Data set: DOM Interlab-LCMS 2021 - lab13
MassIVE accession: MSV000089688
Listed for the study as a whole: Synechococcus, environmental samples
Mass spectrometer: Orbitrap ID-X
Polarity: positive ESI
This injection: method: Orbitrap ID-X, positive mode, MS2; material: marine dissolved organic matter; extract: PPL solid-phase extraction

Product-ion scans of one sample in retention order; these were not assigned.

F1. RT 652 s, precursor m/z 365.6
107.2:0.11
123.2:0.11
163.2:0.12
173.5:0.13
227.4:0.16
229.3:0.11
273.4:0.13
287.4:0.18
305.5:0.13
315.5:0.15
331.5:0.11
333.5:0.18
347.5:0.13
349.5:0.12
365.6:1.00
365.6:0.17

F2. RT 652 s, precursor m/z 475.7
81.2:0.15
96.2:0.99
107.2:0.19
109.2:0.16
109.2:0.25
115.2:0.11
119.2:0.18
121.2:0.19
121.2:0.24
123.2:0.17
133.2:0.17
136.2:0.24
151.2:0.14
171.3:0.15
188.3:0.20
189.4:0.27
378.7:0.99
441.7:0.29
441.7:0.14
443.6:0.14
457.7:0.22
457.7:0.17
458.7:0.17
459.7:0.24
459.7:0.37
475.7:0.41
475.7:1.00
475.7:0.47

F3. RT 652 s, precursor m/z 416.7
109.2:0.08
119.2:0.06
173.5:0.08
173.5:0.08
219.4:0.16
275.4:0.32
289.5:0.17
307.5:0.06
317.5:1.00
318.5:0.18
335.5:0.10
349.5:0.40
350.6:0.08
367.5:0.07
367.6:0.13
416.6:0.08
416.7:0.08

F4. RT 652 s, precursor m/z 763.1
95.1:0.09
137.2:0.13
173.5:0.26
173.5:0.42
187.3:0.09
201.3:0.08
227.3:0.07
258.5:0.10
272.6:0.20
288.6:0.08
297.4:0.08
304.6:0.16
316.6:0.07
329.5:0.09
355.5:0.09
429.6:0.09
437.7:0.15
447.7:0.15
448.7:0.09
455.7:0.51
456.7:0.17
457.7:0.12
465.7:0.29
466.7:0.10
473.7:0.32
474.7:0.16
483.7:0.79
484.7:0.35
501.7:0.09
501.7:1.00
502.7:0.44
728.1:0.19
729.1:0.13
746.1:0.30
747.1:0.24
763.1:0.28

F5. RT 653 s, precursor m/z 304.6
58.1:0.13
91.1:0.38
212.4:0.26
213.5:0.01
304.6:1.00

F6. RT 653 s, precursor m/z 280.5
57.1:0.24
71.2:0.26
89.1:0.75
107.2:0.04
133.2:0.13
151.2:1.00
239.4:0.05
249.4:0.06
263.5:0.07
280.4:0.06

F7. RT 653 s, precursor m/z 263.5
57.1:0.40
71.2:0.37
89.1:1.00
107.2:0.05
130.2:0.03
133.2:0.14
151.2:0.47

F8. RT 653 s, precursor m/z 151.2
67.1:0.11
81.2:0.10
82.1:0.03
87.1:0.13
89.0:0.03
89.1:1.00
93.2:0.04
95.2:0.13
96.1:0.09
98.6:0.33
102.1:0.03
107.2:0.07
110.1:0.58
110.2:0.06
114.1:0.18
115.1:0.03
123.2:0.15
130.2:0.08
130.7:0.12
132.1:0.04
134.2:0.04
151.2:0.09
151.2:0.07
151.2:0.06
151.3:0.15
151.3:0.04

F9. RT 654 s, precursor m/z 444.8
88.2:0.10
99.1:0.05
113.2:0.05
121.2:0.06
123.2:0.05
133.2:0.05
149.2:0.05
169.3:0.09
201.3:0.36
270.5:0.40
271.6:0.06
377.6:0.05
395.6:0.05
395.6:0.06
427.6:0.07
427.7:0.04
444.6:0.07
444.7:0.05
444.8:1.00

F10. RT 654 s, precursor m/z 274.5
81.2:0.06
95.2:0.10
119.2:0.06
123.2:0.05
137.3:0.05
147.3:0.06
161.3:0.31
171.3:0.07
179.3:0.25
189.3:0.16
207.3:0.32
225.4:0.05
239.4:0.17
243.4:1.00
257.4:0.08
274.5:0.05

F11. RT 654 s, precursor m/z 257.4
58.1:0.78
62.1:0.11
81.2:0.12
95.2:0.19
96.2:0.15
120.2:0.12
124.2:0.11
134.2:0.10
161.3:0.11
162.3:0.58
172.3:0.19
180.3:0.43
190.3:0.35
208.3:0.31
226.4:0.33
244.4:1.00

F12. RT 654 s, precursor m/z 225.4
55.1:0.20
55.1:0.35
67.1:0.34
69.1:0.31
81.2:0.81
91.1:0.34
93.2:0.35
95.2:0.98
100.1:0.10
105.2:0.45
114.1:0.14
117.1:0.17
118.1:0.48
119.2:0.56
123.2:0.42
133.2:0.35
140.1:0.10
141.1:0.17
144.1:0.12
161.3:1.00
162.1:0.28
171.3:0.36
179.3:0.45
185.2:0.08
189.3:0.39
225.4:0.68

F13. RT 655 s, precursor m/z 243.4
55.1:0.04
81.2:0.26
83.2:0.10
91.1:0.10
95.2:0.38
105.2:0.14
119.2:0.21
123.2:0.17
133.2:0.16
135.3:0.11
137.3:0.14
161.3:0.74
171.3:0.22
179.3:0.45
189.3:0.31
207.3:0.16
243.4:1.00

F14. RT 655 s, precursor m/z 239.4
55.1:0.09
57.1:0.36
69.1:0.04
81.2:0.19
85.1:0.04
85.1:0.22
95.2:0.30
101.1:0.08
105.2:0.18
119.2:0.20
123.2:0.32
147.3:0.19
161.3:0.36
165.3:0.44
179.3:0.61
189.3:0.28
193.4:0.27
207.3:1.00
221.4:0.23
239.4:0.53

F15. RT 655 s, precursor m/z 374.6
95.2:0.08
107.2:0.07
111.2:0.09
115.2:0.08
161.3:0.07
187.3:0.21
211.4:0.13
229.4:0.36
247.4:1.00
248.4:0.17
257.4:0.15
261.4:0.24
275.4:0.25
293.5:0.47
294.5:0.07
307.5:0.16
325.5:0.26

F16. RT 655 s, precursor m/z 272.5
57.1:0.06
69.1:0.09
81.2:0.08
83.2:0.07
95.2:0.16
97.2:0.08
107.2:0.06
109.2:0.06
121.2:0.12
135.3:0.07
177.3:0.15
187.3:0.05
194.4:0.17
195.4:0.08
240.4:1.00
272.6:0.13

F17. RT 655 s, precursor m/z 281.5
57.1:0.16
89.1:0.04
95.2:0.03
165.3:0.11
165.3:0.07
189.3:0.03
207.3:0.42
221.4:0.03
240.4:0.03
249.4:1.00
250.4:0.04
281.5:0.19

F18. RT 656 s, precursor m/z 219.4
95.2:0.06
105.2:0.11
107.2:0.09
115.1:0.04
117.2:0.06
119.2:0.13
131.2:0.35
133.2:0.08
135.2:0.06
145.2:0.50
158.3:0.12
159.3:0.10
173.3:1.00
191.3:0.22
219.3:0.08
219.4:0.97
219.4:0.11

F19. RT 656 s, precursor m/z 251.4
59.1:0.03
67.1:0.03
81.2:0.04
95.2:0.04
119.2:0.05
131.2:0.13
145.2:0.16
173.3:0.57
191.3:0.18
219.4:1.00
251.4:0.05

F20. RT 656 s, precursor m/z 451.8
268.5:1.00
269.5:0.14
451.8:0.21

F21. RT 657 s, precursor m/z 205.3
91.1:0.11
93.2:0.10
99.1:0.04
105.2:0.11
114.1:0.05
117.2:0.09
119.2:0.13
121.2:0.09
131.2:0.09
145.2:0.24
146.8:0.04
146.8:0.05
146.9:0.06
147.2:0.30
149.2:0.05
159.3:0.11
161.3:0.08
163.3:0.23
164.1:0.04
177.3:0.09
187.3:0.33
201.0:0.04
205.3:1.00
205.4:0.17

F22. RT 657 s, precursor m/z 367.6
71.2:0.09
89.1:0.20
95.2:0.09
107.2:0.10
121.2:0.09
133.2:0.12
145.2:0.09
163.2:0.12
173.5:0.10
259.4:0.09
288.6:0.10
291.4:0.13
319.5:0.19
327.4:0.15
351.6:0.16
367.5:0.09
367.6:1.00

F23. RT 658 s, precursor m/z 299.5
57.1:0.18
81.2:0.07
95.2:0.12
109.2:0.08
133.2:0.08
135.3:0.13
165.3:0.09
173.5:0.09
207.3:0.35
249.4:1.00
258.5:0.21
263.5:0.10
281.5:0.42
282.6:0.82
299.5:0.12
299.6:0.07

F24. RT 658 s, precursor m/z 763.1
86.1:0.05
95.0:0.05
98.0:0.09
114.0:0.07
115.0:0.09
123.2:0.16
125.0:0.08
135.3:0.11
149.2:0.11
161.3:0.11
163.2:0.11
165.3:0.13
173.5:1.00
173.6:0.19
177.3:0.14
198.4:0.11
229.3:0.14
248.4:0.12
257.4:0.12
270.5:0.12
288.6:0.15
295.5:0.11
313.0:0.10
455.7:0.12
456.7:0.14
466.7:0.24
474.7:0.19
483.7:0.21
484.7:0.60
501.7:0.29
502.7:0.70
503.8:0.14
620.0:0.12
747.1:0.14
748.0:0.19

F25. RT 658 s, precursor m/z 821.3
121.9:0.07
130.2:0.08
131.9:0.08
134.0:0.08
134.2:0.21
149.1:0.07
158.8:0.08
160.0:0.07
162.4:0.08
166.3:0.08
173.1:0.08
173.5:0.20
173.5:1.00
177.3:0.11
179.3:0.08
186.3:0.09
189.3:0.08
190.3:0.09
247.4:0.13
275.4:0.44
293.4:0.10
335.5:0.09
337.5:0.10
359.7:0.09
369.7:0.11
425.1:0.13
524.3:0.10
675.2:0.10
709.1:0.23
804.1:0.11
821.3:0.47

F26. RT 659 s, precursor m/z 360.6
97.2:0.21
137.2:0.17
139.2:0.16
201.3:0.18
233.4:0.23
237.5:0.25
251.4:0.47
261.4:0.90
279.4:0.24
285.4:0.18
293.5:1.00
294.5:0.16
311.5:0.21
325.5:0.16
329.5:0.16
329.5:0.20

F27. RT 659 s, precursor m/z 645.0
81.2:0.03
85.1:0.08
91.1:0.07
95.2:0.08
97.1:0.06
109.2:0.07
111.2:0.03
127.2:0.05
131.2:0.03
145.2:0.08
163.2:0.08
173.5:0.12
211.4:0.22
229.4:0.04
285.5:1.00
286.5:0.20
303.6:0.60
304.6:0.11

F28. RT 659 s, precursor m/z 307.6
69.1:0.10
71.2:0.50
89.1:1.00
95.2:0.07
121.2:0.06
130.2:0.09
133.2:0.33
177.3:0.06
177.3:0.07
195.3:0.27
229.4:0.07
275.4:0.11
289.5:0.08
307.5:0.20
307.5:0.06
307.6:0.17

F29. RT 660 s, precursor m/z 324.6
71.2:0.40
89.1:1.00
95.1:0.12
109.2:0.12
133.2:0.35
172.3:0.19
195.3:0.31
215.4:0.11
219.4:0.11
247.4:0.15
251.4:0.12
261.4:0.37
265.4:0.18
275.4:0.16
293.5:0.32
307.6:0.82

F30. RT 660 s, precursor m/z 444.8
88.2:0.04
107.2:0.03
109.2:0.03
149.2:0.03
151.2:0.04
169.3:0.07
201.3:0.35
270.5:0.64
271.6:0.09
288.6:0.05
317.5:0.03
359.6:0.04
385.6:0.03
413.6:0.04
427.6:0.04
427.7:0.05
444.6:0.05
444.7:0.03
444.8:0.03
444.8:1.00
444.8:0.03

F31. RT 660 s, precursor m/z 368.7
71.2:0.19
88.2:0.08
89.1:0.41
133.2:0.22
163.2:0.11
173.5:0.07
239.4:0.08
259.4:0.09
270.5:0.13
273.4:0.06
288.6:1.00
289.6:0.20
291.4:0.07
319.5:0.12
327.4:0.06
351.6:0.31
368.6:0.67

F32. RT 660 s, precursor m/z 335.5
81.2:0.51
107.2:0.49
109.2:0.37
121.2:0.41
123.2:0.41
133.2:0.56
173.5:0.53
175.3:0.58
203.3:0.61
207.3:0.45
217.3:0.38
277.4:0.46
277.5:0.53
288.4:0.63
305.5:1.00
319.5:0.46

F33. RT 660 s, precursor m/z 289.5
95.2:0.19
109.2:0.19
133.2:0.19
146.9:0.09
146.9:0.09
159.3:0.18
173.3:0.18
187.3:0.18
215.3:0.23
229.3:0.27
229.4:0.24
243.4:0.27
243.4:0.22
257.4:0.24
271.4:0.36
289.4:0.27
289.5:1.00
289.6:0.36

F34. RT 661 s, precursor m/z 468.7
86.2:0.04
133.2:0.04
137.2:0.04
173.5:0.07
184.3:1.00
341.5:0.06
359.5:0.06
369.5:0.05
373.6:0.06
377.6:0.04
387.6:0.06
391.6:0.04
401.6:0.09
415.7:0.04
419.6:0.05
419.6:0.13
419.7:0.03
433.7:0.08
433.7:0.05
451.6:0.04
451.7:0.10
451.7:0.03
468.8:0.12

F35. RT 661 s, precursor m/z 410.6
105.1:0.15
163.2:1.00
173.5:0.21
195.3:0.26
213.3:0.34
273.4:0.23
301.4:0.24
315.5:0.27
319.5:0.32
333.5:0.28
343.5:0.21
361.5:0.34
361.6:0.35
375.6:0.21
375.6:0.28
393.6:0.37
393.6:0.29

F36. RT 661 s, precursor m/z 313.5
69.1:0.03
69.1:0.16
81.2:0.19
83.2:0.27
95.2:0.38
107.2:0.16
109.2:1.00
121.2:0.16
123.2:0.31
127.2:0.14
135.3:0.19
137.3:0.15
143.2:0.13
149.3:0.17
151.3:0.19
191.4:0.17
231.4:0.19

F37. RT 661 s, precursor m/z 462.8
81.2:0.02
86.2:0.02
95.2:0.02
104.2:0.52
105.2:0.02
109.2:0.02
109.2:0.02
132.2:0.11
133.2:0.02
173.3:0.03
173.5:0.03
385.6:0.02
395.6:0.02
413.6:0.02
427.6:0.03
427.7:0.02
431.6:0.03
445.7:0.04
445.7:0.02
462.7:0.02
462.7:0.02
462.8:1.00

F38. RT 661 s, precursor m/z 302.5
81.2:0.11
95.2:0.10
101.2:0.11
107.2:0.06
109.2:0.07
133.2:0.06
151.3:0.06
173.3:0.09
174.3:0.23
192.3:0.22
224.4:0.13
225.4:0.12
235.4:0.07
243.4:0.06
253.4:1.00
254.4:0.05

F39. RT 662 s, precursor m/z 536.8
81.2:0.39
104.2:0.30
107.2:0.32
109.2:0.40
109.2:0.32
111.2:0.33
121.2:0.44
123.2:0.42
137.2:0.33
163.2:0.33
167.2:0.32
173.3:0.36
177.3:0.34
217.3:0.33
299.4:0.45
359.5:0.44
381.6:0.30
441.7:0.34
455.7:0.29
459.7:0.29
469.7:0.54
483.7:0.27
487.7:0.44
487.7:0.79
488.7:0.40
501.7:0.28
501.7:0.76
501.8:0.48
502.7:0.38
502.8:0.27
519.7:0.27
519.8:0.88
519.8:1.00
520.8:0.36
536.8:0.28
536.9:0.53

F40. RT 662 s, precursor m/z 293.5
81.2:0.14
95.1:0.08
95.2:0.10
119.2:0.07
121.2:0.12
135.2:0.11
147.2:0.08
149.2:0.07
173.3:0.12
187.3:0.08
197.3:0.09
215.4:0.30
219.4:0.23
233.4:0.32
251.4:0.09
261.4:1.00
293.5:0.40
